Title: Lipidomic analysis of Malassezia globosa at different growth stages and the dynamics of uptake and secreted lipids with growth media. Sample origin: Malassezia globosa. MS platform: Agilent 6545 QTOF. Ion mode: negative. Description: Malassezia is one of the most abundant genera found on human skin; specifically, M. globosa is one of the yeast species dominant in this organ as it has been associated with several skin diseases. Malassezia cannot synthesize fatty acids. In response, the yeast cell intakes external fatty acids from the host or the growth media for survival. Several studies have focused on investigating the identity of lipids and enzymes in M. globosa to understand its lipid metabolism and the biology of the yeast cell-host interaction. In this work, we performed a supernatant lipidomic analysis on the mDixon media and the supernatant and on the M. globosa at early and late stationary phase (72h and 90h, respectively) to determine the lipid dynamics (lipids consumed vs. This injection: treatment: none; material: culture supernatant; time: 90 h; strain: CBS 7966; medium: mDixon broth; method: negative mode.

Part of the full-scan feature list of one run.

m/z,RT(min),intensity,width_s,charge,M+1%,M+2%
421.297,3.43,1.8e3,4,-,-,-
148.007,3.43,9.1e2,3,-,-,-
225.796,3.44,1.4e3,8,-,-,-
130.041,3.44,9.9e2,8,-,-,-
284.268,3.48,1.3e3,5,-,-,-
1055.866,3.49,1.2e3,26,-,-,-
297.245,3.49,1.1e3,6,-,-,-
395.293,3.49,1.0e3,4,-,-,-
248.025,3.53,1.0e3,4,-,-,-
220.028,3.53,1.4e3,8,-,-,-
176.019,3.55,1.1e3,3,-,-,-
312.255,3.55,9.5e2,5,-,-,-
368.281,3.56,1.7e3,3,-,-,-
249.021,3.57,1.2e3,5,-,-,-
232.013,3.57,1.0e3,3,-,-,-
295.229,3.58,1.9e3,3,-,-,-
186.007,3.58,9.7e2,6,-,-,-
160.008,3.59,9.0e2,15,-,-,-
350.272,3.61,9.4e2,3,-,-,-
187.003,3.62,1.0e3,10,-,-,-
132.020,3.62,9.9e2,7,-,-,-
362.272,3.65,1.5e3,5,-,-,-
130.997,3.66,1.8e3,5,-,-,-
146.965,3.67,9.7e2,7,-,-,-
104.997,3.68,1.1e3,4,-,-,-
248.024,3.68,1.1e3,5,-,-,-
246.026,3.69,9.6e2,3,-,-,-
295.229,3.70,9.3e2,6,-,-,-
119.025,3.73,9.7e2,4,-,-,-
370.215,3.73,1.0e3,5,-,-,-
268.266,3.74,1.7e3,3,-,-,-
139.007,3.74,9.9e2,6,-,-,-
647.499,3.74,1.4e3,3,1,37,-
399.271,3.74,1.3e3,3,-,-,-
425.269,3.74,9.9e2,4,-,-,-
338.252,3.75,2.3e3,4,1,22,-
375.250,3.75,2.2e3,3,-,-,-
400.270,3.75,2.1e3,4,1,32,-
397.234,3.75,1.5e3,4,-,-,-
348.232,3.75,1.5e3,3,-,-,-
473.098,3.75,1.3e3,4,-,-,-
475.095,3.75,1.2e3,3,-,-,-
356.263,3.76,2.1e3,4,1,32,-
426.267,3.76,1.6e3,4,-,-,-
426.250,3.76,1.2e3,3,-,-,-
470.275,3.76,1.1e3,4,1,50,-
109.041,3.76,1.7e3,11,-,-,-
399.276,3.76,1.1e3,3,-,-,-
451.308,3.77,1.5e3,4,1,32,-
380.244,3.77,1.6e3,5,-,-,-
201.022,3.81,1.3e3,1,-,-,-
190.018,3.81,9.1e2,3,-,-,-
105.017,3.82,1.3e3,5,-,-,-
247.024,3.82,1.1e3,5,-,-,-
106.041,3.84,9.8e2,5,-,-,-
255.233,3.85,9.2e2,4,-,-,-
955.971,3.86,1.8e3,19,-,-,-
129.021,3.90,9.3e2,12,-,-,-
121.041,3.91,1.1e3,1,-,-,-
1055.867,3.94,9.5e2,13,-,-,-
221.801,3.99,1.3e3,4,-,-,-
879.612,3.99,9.8e2,4,-,-,-
107.025,4.00,1.4e3,6,-,-,-
105.017,4.00,1.2e3,4,-,-,-
157.872,4.00,1.1e3,3,-,-,-
233.009,4.00,9.9e2,3,-,-,-
339.329,4.00,1.1e3,1,-,-,-
221.024,4.01,1.4e3,5,-,-,-
880.616,4.01,1.2e3,3,-,-,-
284.269,4.01,1.0e3,3,-,-,-
299.260,4.04,1.4e3,5,-,-,-
109.041,4.04,1.3e3,4,-,-,-
175.003,4.04,1.1e3,9,-,-,-
265.149,4.04,9.1e2,2,-,-,-
473.284,4.05,9.1e2,6,-,-,-
384.245,4.10,1.1e3,5,-,-,-
385.240,4.10,1.1e3,4,-,-,-
387.237,4.10,9.2e2,4,-,-,-
297.226,4.11,1.1e3,6,-,-,-
272.233,4.12,1.8e3,6,-,-,-
182.989,4.12,1.4e3,5,-,-,-
157.872,4.14,1.0e3,3,-,-,-
225.795,4.17,1.1e3,6,-,-,-
113.003,4.19,1.1e3,3,-,-,-
249.021,4.20,1.2e3,11,-,-,-
315.256,4.22,1.6e3,4,-,-,-
425.289,4.23,1.1e3,4,-,-,-
451.284,4.24,9.1e2,4,-,-,-
452.283,4.24,1.1e3,4,-,-,-
382.278,4.25,1.7e3,4,1,42,-
423.250,4.25,1.6e3,3,-,-,-
364.268,4.25,1.3e3,4,-,-,-
326.189,4.25,9.1e2,3,-,-,-
677.550,4.25,1.8e3,3,-,-,-
426.287,4.25,1.6e3,4,-,-,-
374.249,4.25,1.5e3,4,-,-,-
203.035,4.25,9.4e2,3,-,-,-
401.267,4.26,1.6e3,3,-,-,-
406.259,4.26,1.5e3,6,-,-,-
499.112,4.27,9.5e2,4,1,52,-
187.003,4.28,1.2e3,4,-,-,-
269.214,4.28,1.1e3,2,-,-,-
246.027,4.30,1.4e3,5,-,-,-
249.020,4.31,1.1e3,6,-,-,-
175.021,4.31,1.4e3,5,-,-,-
174.025,4.31,1.1e3,8,-,-,-
247.023,4.33,1.3e3,5,-,-,-
201.022,4.34,1.2e3,5,-,-,-
218.032,4.35,1.1e3,7,-,-,-
163.908,4.35,1.1e3,2,-,-,-
174.828,4.36,1.5e3,7,-,-,-
103.001,4.36,1.1e3,5,-,-,-
403.307,4.38,9.2e2,5,-,-,-
119.025,4.42,1.2e3,6,-,-,-
157.871,4.43,1.3e3,13,-,-,-
221.800,4.43,1.2e3,3,-,-,-
106.041,4.43,1.0e3,2,-,-,-
246.026,4.43,1.0e3,12,-,-,-
147.009,4.44,1.5e3,1,-,-,-
130.000,4.46,1.0e3,2,-,-,-
129.021,4.49,9.6e2,7,-,-,-
339.274,4.49,1.5e3,3,-,-,-
179.014,4.50,1.1e3,1,-,-,-
284.268,4.52,9.2e2,5,-,-,-
113.003,4.54,9.4e2,5,-,-,-
187.003,4.54,1.3e3,4,-,-,-
105.018,4.58,1.1e3,3,-,-,-
175.004,4.63,1.3e3,5,-,-,-
262.039,4.63,1.1e3,5,-,-,-
264.967,4.63,1.0e3,3,-,-,-
223.798,4.64,1.6e3,9,-,-,-
182.988,4.65,2.0e3,2,-,-,-
155.874,4.65,1.3e3,14,-,-,-
175.003,4.69,1.3e3,2,-,-,-
246.026,4.69,1.2e3,4,-,-,-
177.017,4.73,1.2e3,9,-,-,-
569.300,4.75,9.4e2,4,-,-,-
161.004,4.75,1.0e3,6,-,-,-
146.966,4.76,9.8e2,4,-,-,-
838.585,4.78,2.5e3,4,-,-,-
839.589,4.78,2.3e3,3,1,25,-
171.831,4.78,1.5e3,2,-,-,-
247.024,4.81,1.3e3,5,-,-,-
187.003,4.82,1.2e3,3,-,-,-
132.013,4.84,1.4e3,9,-,-,-
176.020,4.84,1.1e3,4,-,-,-
121.041,4.87,9.1e2,6,-,-,-
169.834,4.88,2.5e3,17,-,-,-
107.025,4.89,1.5e3,3,-,-,-
140.025,4.89,9.1e2,1,-,-,-
156.014,4.91,1.0e3,2,-,-,-
221.800,4.92,1.1e3,5,-,-,-
248.024,4.94,1.7e3,2,-,-,-
174.828,4.94,1.5e3,3,-,-,-
218.032,4.96,1.6e3,3,-,-,-
175.021,4.96,1.5e3,3,-,-,-
838.586,4.97,1.8e3,4,1,74,20
176.021,4.97,1.1e3,2,-,-,-
167.836,4.97,2.2e3,4,-,-,-
147.009,4.97,1.0e3,8,-,-,-
352.287,4.98,2.1e3,4,1,30,-
132.020,4.98,9.1e2,3,-,-,-
104.997,4.99,1.0e3,2,-,-,-
116.025,4.99,1.2e3,4,-,-,-
414.303,5.00,1.2e3,3,-,-,-
220.029,5.00,9.4e2,4,-,-,-
109.041,5.05,2.0e3,2,-,-,-
133.010,5.06,2.4e3,3,-,-,-
132.013,5.06,1.7e3,4,-,-,-
114.936,5.06,9.1e2,8,-,-,-
146.966,5.09,1.2e3,4,-,-,-
104.021,5.10,9.9e2,2,-,-,-
219.029,5.14,1.1e3,6,-,-,-
838.585,5.15,9.8e2,5,-,-,-
130.000,5.16,1.7e3,1,-,-,-
969.004,5.16,1.0e3,3,-,-,-
186.007,5.17,1.1e3,3,-,-,-
285.244,5.19,1.8e3,5,-,-,-
148.008,5.19,9.8e2,2,-,-,-
156.013,5.20,1.0e3,9,-,-,-
219.029,5.22,1.3e3,2,-,-,-
174.024,5.22,1.2e3,3,-,-,-
129.021,5.27,1.6e3,3,-,-,-
175.021,5.31,1.6e3,4,-,-,-
302.221,5.31,1.2e3,2,-,-,-
177.017,5.31,1.2e3,3,-,-,-
352.287,5.32,9.6e2,4,-,-,-
180.924,5.33,1.1e3,5,-,-,-
160.007,5.33,9.8e2,5,-,-,-
105.017,5.38,1.1e3,3,-,-,-
1036.994,5.39,9.1e2,10,-,-,-
191.016,5.41,1.1e3,4,-,-,-
233.009,5.42,1.7e3,3,-,-,-
103.002,5.43,9.4e2,3,-,-,-
176.020,5.45,1.2e3,5,-,-,-
146.966,5.46,1.1e3,3,-,-,-
247.024,5.47,1.5e3,8,-,-,-
116.026,5.47,1.2e3,5,-,-,-
115.921,5.50,1.1e3,2,-,-,-
277.218,5.51,1.7e3,5,1,32,-
